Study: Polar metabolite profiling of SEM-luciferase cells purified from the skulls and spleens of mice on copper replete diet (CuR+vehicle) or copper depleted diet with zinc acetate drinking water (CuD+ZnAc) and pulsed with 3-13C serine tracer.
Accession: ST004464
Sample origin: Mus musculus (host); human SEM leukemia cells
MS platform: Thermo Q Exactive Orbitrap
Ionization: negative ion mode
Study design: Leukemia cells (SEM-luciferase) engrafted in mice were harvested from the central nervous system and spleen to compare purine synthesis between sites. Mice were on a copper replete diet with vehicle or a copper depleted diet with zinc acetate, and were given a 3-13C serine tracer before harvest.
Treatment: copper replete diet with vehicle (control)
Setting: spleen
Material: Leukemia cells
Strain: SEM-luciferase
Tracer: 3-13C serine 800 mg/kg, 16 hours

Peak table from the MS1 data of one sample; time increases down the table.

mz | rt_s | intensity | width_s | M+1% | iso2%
380.030 | 817 | 1.5e5 | 9 | - | -
707.081 | 817 | 1.4e5 | 10 | - | -
199.025 | 817 | 1.3e5 | 23 | - | -
107.522 | 817 | 1.3e5 | 9 | - | -
716.039 | 817 | 1.1e5 | 6 | - | -
160.030 | 819 | 7.8e5 | 13 | - | -
364.027 | 819 | 4.7e5 | 20 | - | -
111.028 | 819 | 1.5e5 | 17 | - | -
269.132 | 820 | 1.3e5 | 158 | - | -
110.036 | 820 | 1.3e5 | 29 | - | -
91.040 | 820 | 1.3e5 | 138 | - | -
331.032 | 821 | 3.4e5 | 51 | - | -
125.900 | 821 | 2.0e5 | 15 | - | -
291.073 | 821 | 1.4e5 | 12 | - | -
197.010 | 822 | 3.0e5 | 19 | - | -
321.048 | 822 | 3.0e5 | 28 | - | -
440.011 | 822 | 2.8e5 | 19 | - | -
245.031 | 822 | 2.6e5 | 16 | - | -
239.020 | 822 | 1.3e5 | 22 | - | -
175.017 | 823 | 1.5e5 | 8 | - | -
273.062 | 823 | 1.4e5 | 17 | - | -
312.009 | 823 | 1.2e5 | 20 | - | -
112.988 | 824 | 6.4e5 | 34 | - | -
386.010 | 824 | 1.3e5 | 23 | - | -
213.041 | 824 | 1.2e5 | 60 | - | -
150.056 | 826 | 1.2e5 | 88 | - | -
153.113 | 827 | 2.4e5 | 19 | - | -
197.980 | 828 | 3.0e5 | 11 | - | -
197.978 | 828 | 2.8e5 | 27 | - | -
125.900 | 828 | 2.2e5 | 14 | - | -
145.099 | 829 | 2.0e6 | 20 | 6 | -
273.026 | 829 | 3.2e5 | 26 | - | -
210.973 | 829 | 2.6e5 | 94 | - | -
203.057 | 829 | 2.3e5 | 80 | - | -
175.017 | 829 | 1.7e5 | 16 | - | -
288.950 | 829 | 1.6e5 | 97 | - | -
201.077 | 829 | 1.6e5 | 77 | - | -
175.033 | 831 | 2.0e5 | 15 | - | -
287.042 | 831 | 1.2e5 | 26 | - | -
380.987 | 831 | 1.0e5 | 19 | - | -
317.016 | 833 | 1.0e5 | 43 | - | -
259.010 | 834 | 2.6e5 | 16 | - | -
271.010 | 835 | 1.5e5 | 30 | - | -
175.031 | 835 | 1.1e5 | 11 | - | -
166.999 | 836 | 1.3e5 | 118 | - | -
396.972 | 838 | 1.6e5 | 11 | - | -
531.978 | 840 | 2.6e5 | 21 | - | -
126.056 | 840 | 1.7e5 | 61 | - | -
208.986 | 840 | 1.6e5 | 128 | - | -
153.991 | 840 | 1.3e5 | 9 | - | -
563.950 | 840 | 1.2e5 | 28 | - | -
141.997 | 840 | 1.1e5 | 85 | - | -
171.988 | 841 | 1.4e5 | 55 | - | -
285.026 | 842 | 3.5e5 | 16 | - | -
125.900 | 842 | 2.4e5 | 6 | - | -
175.033 | 842 | 1.6e5 | 26 | - | -
396.997 | 842 | 1.4e5 | 22 | - | -
91.030 | 842 | 1.2e5 | 29 | - | -
333.047 | 843 | 4.1e5 | 27 | - | -
382.966 | 843 | 2.1e5 | 51 | - | -
319.014 | 843 | 1.8e5 | 29 | - | -
297.244 | 843 | 1.4e5 | 103 | - | -
227.093 | 843 | 1.1e5 | 96 | - | -
175.017 | 844 | 1.5e5 | 23 | - | -
349.043 | 844 | 1.4e5 | 15 | - | -
301.021 | 844 | 1.0e5 | 39 | - | -
562.973 | 847 | 1.3e5 | 29 | - | -
94.983 | 847 | 1.2e5 | 23 | - | -
127.898 | 847 | 1.2e5 | 70 | - | -
125.900 | 850 | 2.0e5 | 23 | - | -
444.929 | 852 | 1.5e5 | 18 | - | -
198.000 | 852 | 1.2e5 | 26 | - | -
541.069 | 852 | 1.2e5 | 20 | - | -
111.009 | 856 | 1.8e6 | 26 | - | -
112.988 | 856 | 5.8e5 | 60 | - | -
215.003 | 856 | 2.8e5 | 84 | - | -
431.048 | 856 | 1.5e5 | 30 | - | -
175.018 | 856 | 1.5e5 | 32 | - | -
153.991 | 856 | 1.2e5 | 50 | - | -
153.992 | 856 | 1.1e5 | 16 | - | -
96.970 | 857 | 2.0e6 | 185 | - | -
442.933 | 857 | 8.9e5 | 22 | 20 | -
197.978 | 857 | 2.1e5 | 11 | - | -
252.486 | 857 | 1.6e5 | 16 | - | -
105.019 | 858 | 1.2e6 | 142 | - | -
236.005 | 858 | 1.8e5 | 91 | - | -
116.929 | 860 | 1.0e6 | 11 | - | -
195.087 | 860 | 3.8e5 | 25 | - | -
505.979 | 860 | 2.8e5 | 14 | - | -
235.079 | 860 | 1.6e5 | 16 | - | -
156.078 | 860 | 1.3e5 | 19 | - | -
205.095 | 860 | 1.2e5 | 21 | - | -
131.083 | 861 | 1.1e6 | 22 | - | -
178.060 | 861 | 1.7e5 | 19 | - | -
174.108 | 862 | 4.0e5 | 22 | - | -
228.994 | 862 | 2.2e5 | 89 | - | -
174.102 | 862 | 1.2e5 | 16 | - | -
123.999 | 864 | 2.0e6 | 105 | - | -
183.113 | 864 | 1.8e6 | 21 | - | -
138.094 | 864 | 2.8e5 | 20 | - | -
197.980 | 865 | 1.9e5 | 19 | - | -
80.965 | 867 | 1.5e6 | 22 | - | -
175.033 | 867 | 2.0e5 | 35 | - | -
175.017 | 867 | 1.6e5 | 27 | - | -
136.892 | 867 | 1.5e5 | 67 | - | -
254.982 | 868 | 8.5e5 | 16 | 6 | -
396.972 | 868 | 1.2e5 | 8 | - | -
272.985 | 868 | 1.2e5 | 22 | - | -
277.057 | 869 | 1.8e5 | 22 | - | -
116.929 | 870 | 1.3e6 | 143 | - | -
134.895 | 870 | 4.4e5 | 54 | - | -
197.978 | 870 | 2.1e5 | 29 | - | -
125.900 | 871 | 2.4e5 | 23 | - | -
259.047 | 871 | 2.2e5 | 15 | - | -
117.929 | 871 | 2.1e5 | 58 | - | -
106.996 | 872 | 3.5e6 | 7 | - | -
139.023 | 872 | 1.1e5 | 63 | - | -
226.997 | 875 | 4.7e5 | 90 | - | -
112.937 | 875 | 2.1e5 | 13 | - | -
325.911 | 876 | 4.2e5 | 13 | - | -
519.051 | 876 | 3.3e5 | 16 | 19 | -
154.004 | 876 | 1.1e5 | 13 | - | -
215.978 | 877 | 5.4e5 | 23 | - | -
125.900 | 878 | 2.1e5 | 18 | - | -
546.977 | 878 | 1.8e5 | 26 | - | -
273.884 | 878 | 1.2e5 | 57 | - | -
229.977 | 881 | 1.9e6 | 29 | 8 | 5
185.987 | 881 | 6.7e5 | 35 | - | -
426.956 | 881 | 3.3e5 | 16 | - | -
396.972 | 881 | 1.3e5 | 11 | - | -
174.955 | 882 | 1.2e5 | 28 | - | -
357.468 | 883 | 1.9e5 | 24 | - | -
125.901 | 884 | 2.2e5 | 32 | - | -
449.106 | 884 | 1.1e5 | 18 | - | -
111.009 | 885 | 1.7e6 | 26 | - | -
232.925 | 885 | 2.7e5 | 38 | - | -
187.120 | 885 | 1.6e5 | 25 | - | -
80.965 | 886 | 1.3e6 | 19 | - | -
197.978 | 886 | 2.0e5 | 28 | - | -
97.041 | 886 | 1.0e5 | 41 | - | -
154.004 | 888 | 1.1e5 | 13 | - | -
715.945 | 889 | 1.1e5 | 31 | - | -
356.027 | 891 | 1.4e5 | 21 | - | -
531.977 | 891 | 1.1e5 | 19 | - | -
254.016 | 892 | 6.2e5 | 91 | - | -
381.971 | 892 | 2.3e5 | 27 | - | -
373.043 | 892 | 1.8e5 | 15 | - | -
89.025 | 895 | 1.2e6 | 84 | - | -
175.017 | 895 | 1.2e5 | 12 | - | -
313.932 | 896 | 1.5e5 | 54 | - | -
158.935 | 896 | 1.1e5 | 91 | - | -
127.004 | 898 | 1.4e6 | 36 | - | -
254.982 | 902 | 1.9e6 | 15 | 8 | 5
117.020 | 903 | 1.2e6 | 40 | - | -
125.900 | 903 | 2.0e5 | 11 | - | -
80.965 | 905 | 1.3e6 | 22 | - | -
197.997 | 905 | 1.6e5 | 25 | - | -
311.881 | 908 | 2.7e5 | 16 | - | -
115.004 | 910 | 1.2e6 | 158 | - | -
138.020 | 910 | 1.1e6 | 59 | - | -
214.985 | 910 | 8.1e5 | 26 | - | -
427.959 | 910 | 2.6e5 | 26 | - | -
175.017 | 910 | 2.4e5 | 6 | - | -
313.879 | 910 | 2.3e5 | 18 | - | -
274.951 | 910 | 2.0e5 | 9 | - | -
369.005 | 910 | 1.4e5 | 18 | - | -
238.021 | 910 | 1.3e5 | 39 | - | -
118.023 | 910 | 1.0e5 | 77 | - | -
125.900 | 915 | 1.6e5 | 16 | - | -
216.982 | 915 | 1.6e5 | 28 | - | -
106.996 | 917 | 3.1e6 | 15 | - | -
275.980 | 917 | 1.6e5 | 25 | - | -
155.000 | 918 | 1.1e6 | 75 | - | -
112.988 | 918 | 4.7e5 | 12 | - | -
319.970 | 918 | 2.4e5 | 20 | - | -
411.006 | 918 | 1.6e5 | 22 | - | -
428.952 | 918 | 1.5e5 | 16 | - | -
426.956 | 919 | 1.6e6 | 26 | - | -
168.984 | 919 | 7.3e5 | 21 | - | -
212.974 | 919 | 4.9e5 | 23 | - | -
105.976 | 919 | 2.0e5 | 16 | - | -
508.928 | 919 | 1.2e5 | 18 | - | -
378.989 | 921 | 1.1e6 | 19 | 20 | 10
322.981 | 921 | 9.1e5 | 22 | 17 | 11
432.943 | 921 | 4.2e5 | 22 | 20 | -
124.008 | 921 | 1.9e5 | 9 | - | -
184.979 | 921 | 1.3e5 | 22 | - | -
366.971 | 922 | 9.9e5 | 21 | 19 | 8
167.976 | 922 | 6.4e5 | 20 | 13 | -
204.977 | 922 | 2.2e5 | 18 | - | -
410.984 | 923 | 6.0e5 | 22 | - | -
510.887 | 923 | 4.6e5 | 16 | 28 | -
414.952 | 923 | 2.0e5 | 21 | - | -
292.983 | 923 | 2.0e5 | 19 | - | -
102.742 | 923 | 1.9e5 | 21 | - | -
125.900 | 923 | 1.8e5 | 27 | - | -
211.967 | 923 | 1.7e5 | 20 | - | -
822.931 | 923 | 1.5e5 | 13 | - | -
167.994 | 923 | 1.2e5 | 36 | - | -
411.992 | 923 | 1.2e5 | 15 | - | -
80.965 | 924 | 1.4e6 | 31 | - | -
155.000 | 924 | 9.7e5 | 7 | - | -
183.971 | 924 | 3.5e5 | 18 | - | -
454.925 | 925 | 1.8e5 | 21 | - | -
396.972 | 926 | 1.2e5 | 26 | - | -
112.988 | 928 | 4.2e5 | 6 | - | -
153.991 | 928 | 1.5e5 | 40 | - | -
106.041 | 929 | 1.0e5 | 16 | - | -
197.996 | 930 | 1.5e5 | 11 | - | -
155.000 | 932 | 8.5e5 | 22 | - | -
112.988 | 932 | 4.6e5 | 11 | - | -
444.949 | 933 | 3.8e5 | 24 | - | -
245.954 | 933 | 2.2e5 | 24 | - | -
228.999 | 933 | 1.3e5 | 18 | - | -
154.051 | 933 | 1.1e5 | 93 | - | -
155.000 | 938 | 7.0e5 | 99 | - | -
127.004 | 939 | 1.4e6 | 72 | - | -
141.002 | 939 | 1.3e6 | 19 | 7 | -
382.966 | 939 | 8.2e5 | 25 | 16 | -
184.992 | 939 | 3.3e5 | 20 | - | -
117.020 | 941 | 1.3e6 | 71 | - | -
231.993 | 941 | 1.5e5 | 18 | - | -
335.009 | 942 | 2.8e5 | 26 | - | -
225.005 | 943 | 2.6e5 | 31 | - | -
197.978 | 943 | 1.6e5 | 53 | - | -
94.983 | 943 | 1.2e5 | 20 | - | -
271.988 | 944 | 5.2e5 | 16 | 10 | -
192.912 | 944 | 1.2e5 | 72 | - | -
175.017 | 944 | 1.1e5 | 38 | - | -
106.996 | 945 | 3.1e6 | 59 | - | -
111.009 | 945 | 1.4e6 | 7 | - | -
89.025 | 946 | 1.3e6 | 44 | - | -
444.966 | 946 | 1.3e5 | 19 | - | -
175.033 | 948 | 1.5e5 | 12 | - | -
395.950 | 949 | 1.7e5 | 20 | - | -
288.950 | 949 | 1.6e5 | 67 | - | -
408.005 | 949 | 1.4e5 | 19 | - | -
365.009 | 949 | 1.4e5 | 20 | - | -
241.036 | 949 | 1.2e5 | 45 | - | -
112.988 | 950 | 4.8e5 | 29 | - | -
272.884 | 950 | 4.8e5 | 74 | - | -
125.900 | 951 | 1.8e5 | 15 | - | -
80.965 | 953 | 1.4e6 | 21 | - | -
389.477 | 956 | 5.5e5 | 22 | 38 | -
111.009 | 958 | 1.4e6 | 13 | - | -
779.963 | 958 | 1.9e5 | 29 | - | -
197.977 | 958 | 1.4e5 | 9 | - | -
175.033 | 958 | 1.1e5 | 12 | - | -
258.922 | 959 | 1.5e5 | 201 | - | -
125.901 | 960 | 1.6e5 | 11 | - | -
194.906 | 962 | 1.9e6 | 85 | - | -
195.906 | 962 | 3.4e5 | 72 | - | -
273.884 | 962 | 1.2e5 | 75 | - | -
780.965 | 962 | 1.0e5 | 29 | - | -
138.020 | 964 | 1.1e6 | 27 | - | -
125.900 | 965 | 1.8e5 | 16 | - | -
406.904 | 966 | 1.5e5 | 68 | - | -
111.009 | 968 | 1.5e6 | 9 | - | -
112.988 | 971 | 4.3e5 | 15 | - | -
123.999 | 976 | 1.5e6 | 48 | - | -
111.009 | 976 | 1.5e6 | 8 | - | -
353.976 | 976 | 2.1e5 | 20 | - | -
231.975 | 976 | 1.8e5 | 29 | - | -
175.033 | 977 | 1.1e5 | 13 | - | -
80.965 | 979 | 1.4e6 | 20 | - | -
381.989 | 979 | 4.1e5 | 19 | - | -
175.017 | 982 | 1.1e5 | 21 | - | -
208.935 | 983 | 2.2e5 | 77 | - | -
261.967 | 984 | 2.5e5 | 20 | - | -
197.978 | 989 | 1.6e5 | 12 | - | -
132.868 | 990 | 2.6e5 | 97 | - | -
235.954 | 993 | 2.7e5 | 84 | - | -
328.926 | 993 | 2.0e5 | 100 | - | -
125.900 | 993 | 1.8e5 | 33 | - | -
313.932 | 996 | 2.3e5 | 75 | - | -
106.996 | 997 | 2.8e6 | 51 | - | -
111.009 | 997 | 1.6e6 | 30 | - | -
254.016 | 998 | 5.6e5 | 99 | - | -
112.988 | 1001 | 4.2e5 | 12 | - | -
250.948 | 1002 | 1.8e5 | 114 | - | -
401.961 | 1011 | 2.4e5 | 19 | - | -
125.900 | 1015 | 2.0e5 | 19 | - | -
112.988 | 1018 | 4.3e5 | 22 | - | -
80.965 | 1021 | 1.4e6 | 39 | - | -
106.041 | 1021 | 2.0e5 | 5 | - | -
134.865 | 1022 | 1.4e5 | 98 | - | -
125.900 | 1028 | 1.8e5 | 11 | - | -
138.020 | 1030 | 1.0e6 | 21 | - | -
125.901 | 1035 | 2.0e5 | 15 | - | -
112.988 | 1036 | 3.4e5 | 13 | - | -
138.020 | 1037 | 9.0e5 | 7 | - | -
